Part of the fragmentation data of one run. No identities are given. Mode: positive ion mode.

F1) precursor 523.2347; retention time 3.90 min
strong (>30%): 463.1456 465.1365
medium (5-30%): 443.2567 449.2504 504.5890 505.3054 506.2581
weak (<5%): 391.2794 403.2751 464.1035 479.2213 487.3559 493.1419 514.8892

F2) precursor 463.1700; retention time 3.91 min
strong (>30%): 407.1036 463.1720
medium (5-30%): 275.0090 351.0406

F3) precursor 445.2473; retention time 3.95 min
strong (>30%): 427.3258 428.3415
weak (<5%): 429.2323

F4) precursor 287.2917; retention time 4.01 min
strong (>30%): 147.0470
medium (5-30%): 104.0397 128.0450
weak (<5%): 269.1578

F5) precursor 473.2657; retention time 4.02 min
strong (>30%): 467.4373
medium (5-30%): 425.4119 455.3398 468.1288
weak (<5%): 360.2089 409.2344 427.3742 456.2729 461.7643

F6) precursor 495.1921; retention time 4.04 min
strong (>30%): 439.0882
medium (5-30%): 369.1505

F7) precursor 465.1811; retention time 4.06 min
strong (>30%): 387.1903 409.1307 433.1389
medium (5-30%): 408.2599
weak (<5%): 331.1361

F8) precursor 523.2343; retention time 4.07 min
strong (>30%): 465.1977 523.2379
medium (5-30%): 463.2833 505.2228 506.2776
weak (<5%): 415.1860 466.3583 481.3056 487.2509

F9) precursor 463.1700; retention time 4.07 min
strong (>30%): 407.1035 463.1668
medium (5-30%): 275.0090 351.0405

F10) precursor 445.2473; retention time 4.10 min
strong (>30%): 427.2312 428.3275
medium (5-30%): 385.2217 387.0734 429.1075
weak (<5%): 289.2816 357.1646 401.1662 409.3008

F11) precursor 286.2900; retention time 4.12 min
strong (>30%): 147.0821
medium (5-30%): 104.1069 128.0925 146.1264

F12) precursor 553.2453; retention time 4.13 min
strong (>30%): 495.1608
medium (5-30%): 493.2769 535.1787
weak (<5%): 465.2095 495.8936 544.9014

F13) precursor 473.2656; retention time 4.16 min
strong (>30%): 425.5013 467.4200
medium (5-30%): 372.2048 455.2283 456.2421
weak (<5%): 331.1236 341.2780 371.2598 373.2241 413.2395 415.1773

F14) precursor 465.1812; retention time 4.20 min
strong (>30%): 387.1891 409.1260 433.1371
medium (5-30%): 408.2560
weak (<5%): 331.1118

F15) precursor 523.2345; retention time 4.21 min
strong (>30%): 465.1517
medium (5-30%): 463.2018 505.2964
weak (<5%): 365.1387 511.7235

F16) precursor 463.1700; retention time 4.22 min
strong (>30%): 407.1035
medium (5-30%): 275.0090 351.0405 463.1664

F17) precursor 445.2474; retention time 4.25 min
strong (>30%): 384.9821 399.4506 413.4624 427.1075 428.2326 429.0921
medium (5-30%): 181.1715 255.0600 299.0395 333.0593 345.3199 387.1872 389.2761 401.1017

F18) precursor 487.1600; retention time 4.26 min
strong (>30%): 439.9179 469.3384 482.0551
medium (5-30%): 431.1730

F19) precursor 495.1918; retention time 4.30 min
strong (>30%): 439.0818
medium (5-30%): 369.1734
weak (<5%): 439.7445

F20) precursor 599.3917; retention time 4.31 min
strong (>30%): 216.0885 298.1651 385.2358 467.3394 599.3831
medium (5-30%): 184.1589 302.1607 416.2164 499.2812
weak (<5%): 159.0470 166.1291 424.2895 538.3341 581.3965

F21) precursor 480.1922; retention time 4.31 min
strong (>30%): 179.0473 407.1033 463.1662 480.1934
medium (5-30%): 180.0414 275.0103 313.1189 351.0397 369.1839 423.1367 424.1310
weak (<5%): 149.0370 180.0538 181.0256

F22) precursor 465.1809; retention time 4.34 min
strong (>30%): 387.1810 409.1292 433.1473
medium (5-30%): 408.2416
weak (<5%): 331.1499

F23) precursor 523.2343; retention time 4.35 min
strong (>30%): 465.1954
medium (5-30%): 463.1762
weak (<5%): 505.4759

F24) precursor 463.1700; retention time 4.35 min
strong (>30%): 407.1033
medium (5-30%): 275.0089 351.0404 463.1663

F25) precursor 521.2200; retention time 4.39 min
strong (>30%): 107.9361 133.0868 139.1458 195.9608 260.1053 427.0819 443.2428 482.8633 503.3939

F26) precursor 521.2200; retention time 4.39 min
strong (>30%): 521.2196
medium (5-30%): 391.9465 413.8986 444.2747 461.2567 463.1896 485.1311 503.2990 504.3792
weak (<5%): 401.3149 443.3829 465.1019 486.2150 509.8254

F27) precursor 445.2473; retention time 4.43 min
strong (>30%): 238.8757 409.4089 426.0319 427.0729 428.4330 429.2027 436.9181 439.5182 445.2536
medium (5-30%): 301.1331 311.1525 313.1891 385.1536 412.3826

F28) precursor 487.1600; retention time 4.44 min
strong (>30%): 431.2827 440.0087 469.2702 482.0920

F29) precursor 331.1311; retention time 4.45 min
strong (>30%): 175.0128 231.0550 275.0847
medium (5-30%): 83.0798 181.0034 227.0221 313.1942
weak (<5%): 101.0614 271.2836

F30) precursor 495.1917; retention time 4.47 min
strong (>30%): 439.1166
medium (5-30%): 369.1608

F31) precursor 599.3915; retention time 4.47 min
strong (>30%): 184.1384 216.1180 298.1805 499.3112 599.3958
medium (5-30%): 302.1805 385.2388 459.2753 467.3698
weak (<5%): 159.1006 166.1981

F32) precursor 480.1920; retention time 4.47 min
strong (>30%): 407.1033 463.1662
medium (5-30%): 179.0474 275.0082 351.0415
weak (<5%): 133.0873 180.0511 480.1940

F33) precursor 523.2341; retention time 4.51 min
strong (>30%): 465.1766
medium (5-30%): 463.1649 505.4533 506.2664
weak (<5%): 285.1886 316.9791 391.3874 419.2607 435.4731 485.3851

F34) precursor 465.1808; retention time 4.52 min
strong (>30%): 387.1594 433.1060
medium (5-30%): 409.1197
weak (<5%): 331.1428

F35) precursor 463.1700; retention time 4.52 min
strong (>30%): 407.1031 463.1658
medium (5-30%): 275.0088 351.0403

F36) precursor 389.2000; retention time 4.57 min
strong (>30%): 332.1349 333.1369
medium (5-30%): 175.0159 277.0746 389.1996
weak (<5%): 176.0200 232.0819 276.0727 331.1313

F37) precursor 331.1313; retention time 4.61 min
strong (>30%): 175.0212 231.0829 275.0805
medium (5-30%): 83.0937 181.0279 227.1144
weak (<5%): 101.0791 313.1966

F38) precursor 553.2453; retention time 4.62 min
strong (>30%): 495.2078
medium (5-30%): 493.0646 535.3224 544.7687
weak (<5%): 423.2722 425.0946 481.8195

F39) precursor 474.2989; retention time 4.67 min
strong (>30%): 387.1821 456.0023 457.2859 467.8479
medium (5-30%): 211.1491 371.2431 397.2847 414.3136 416.2134 418.2332 429.2582 438.4772 439.2336 442.2929

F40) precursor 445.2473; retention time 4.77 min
strong (>30%): 333.2144 385.1542 427.2622 428.1546 429.1571
medium (5-30%): 313.0861 315.1535 357.1762 371.2126 387.1144 389.1404 399.3343 409.2483 413.2019

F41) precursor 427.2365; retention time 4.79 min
strong (>30%): 185.0688 269.1360 315.2009 367.1415 409.2493 410.2896
medium (5-30%): 181.1267 239.1884 267.1857 295.1998 297.2034 339.1641 353.2692 381.2624

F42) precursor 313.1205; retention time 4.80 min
strong (>30%): 83.0418 257.0259
medium (5-30%): 175.0335 227.0437 295.0903
weak (<5%): 231.1276 239.0228 253.1321 267.1956 271.1291

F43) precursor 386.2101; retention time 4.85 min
strong (>30%): 369.1906
medium (5-30%): 326.1021 351.3329 354.3106 368.3055
weak (<5%): 102.1368 123.0890 256.1334 327.2065 328.3109 335.8984 342.9144

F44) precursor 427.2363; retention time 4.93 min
strong (>30%): 185.0962 269.2310 297.1920 315.2159 367.0875 409.1736 410.3160
medium (5-30%): 203.1463 239.0983 255.2325 295.0675 339.1803 369.2206 391.3510

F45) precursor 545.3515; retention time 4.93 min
strong (>30%): 545.3494
medium (5-30%): 96.0808 97.0842 345.1393 489.1213
weak (<5%): 130.0361 173.1473 195.0983 209.0806 255.1197 264.1162 296.8593 323.1538 443.2289

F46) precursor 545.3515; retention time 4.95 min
strong (>30%): 485.1966 487.3205 489.2077 510.2353 527.2466 528.1504
medium (5-30%): 323.1426 355.1233 357.1840 399.1246 415.2195 457.2660 501.1214 513.3514

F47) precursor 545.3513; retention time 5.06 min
strong (>30%): 489.1385 527.2397
medium (5-30%): 327.0623 415.1937 425.1774 457.3099 475.5715 485.1270 487.2791 488.1674 501.1637 510.1419 528.2591 536.7520

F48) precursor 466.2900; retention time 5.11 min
strong (>30%): 104.1072 184.0739 466.2940
medium (5-30%): 448.2837
weak (<5%): 283.2277 393.0880

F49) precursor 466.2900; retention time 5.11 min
strong (>30%): 448.3428
medium (5-30%): 104.1133 184.0989 449.1827

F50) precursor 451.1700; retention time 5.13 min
strong (>30%): 331.1316 377.0929 387.1946 395.1030 433.1553 451.1641
medium (5-30%): 165.0317 175.0160 231.0790 260.9933 321.0302 339.0408 369.1840
weak (<5%): 313.1203

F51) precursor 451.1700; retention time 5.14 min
strong (>30%): 387.1895 395.1118 433.1548
medium (5-30%): 394.2672 451.1741
weak (<5%): 331.1473

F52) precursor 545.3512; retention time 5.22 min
strong (>30%): 536.4661
medium (5-30%): 487.2950 527.4507 528.4092
weak (<5%): 299.9211 411.0805 485.1409 537.4572

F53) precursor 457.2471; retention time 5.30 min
strong (>30%): 213.0086
medium (5-30%): 156.1388 401.0327 457.2444
weak (<5%): 177.0312 189.0321 331.0880

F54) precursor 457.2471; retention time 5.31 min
strong (>30%): 212.9239 397.1614 401.0875 439.3018
medium (5-30%): 197.1669 325.2413 327.1927 369.1413 399.2617 413.2058 421.1764 425.2659 440.2866 448.6964

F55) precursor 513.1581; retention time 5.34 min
strong (>30%): 213.0089 457.0964
medium (5-30%): 245.0949 401.0333 513.1592
weak (<5%): 177.0319 189.0320

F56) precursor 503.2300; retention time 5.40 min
strong (>30%): 503.2339
medium (5-30%): 217.0997 353.1892 447.1716
weak (<5%): 297.1262 371.2000

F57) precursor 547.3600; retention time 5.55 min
strong (>30%): 487.4330 529.3039 530.3624 538.2176
medium (5-30%): 459.3199 475.7272 486.7363 488.4349 489.4301 503.4306 511.5739 539.0681 541.2191
weak (<5%): 431.1920

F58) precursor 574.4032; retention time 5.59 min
strong (>30%): 556.3306 557.3846 574.4102
medium (5-30%): 367.3030 487.3708 488.5129 497.5122 514.1530 515.2004 516.3741 529.2630 539.3701 565.2012 566.1694

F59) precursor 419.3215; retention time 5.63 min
strong (>30%): 163.1174 191.0903 192.0964 209.1230
medium (5-30%): 162.1112 190.0841 373.3166
weak (<5%): 133.0845 134.0908 208.1168 372.3108

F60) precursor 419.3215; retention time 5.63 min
strong (>30%): 209.1023
medium (5-30%): 163.1257 191.0995 192.0792 208.2148 372.3194 373.3111 400.3416 401.2950

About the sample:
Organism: Homo sapiens
Mass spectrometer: LTQ Velos ETD
Method: LC-MS/MS lipidomics, positive mode
Clinical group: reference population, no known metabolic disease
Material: cerebrospinal fluid
Project: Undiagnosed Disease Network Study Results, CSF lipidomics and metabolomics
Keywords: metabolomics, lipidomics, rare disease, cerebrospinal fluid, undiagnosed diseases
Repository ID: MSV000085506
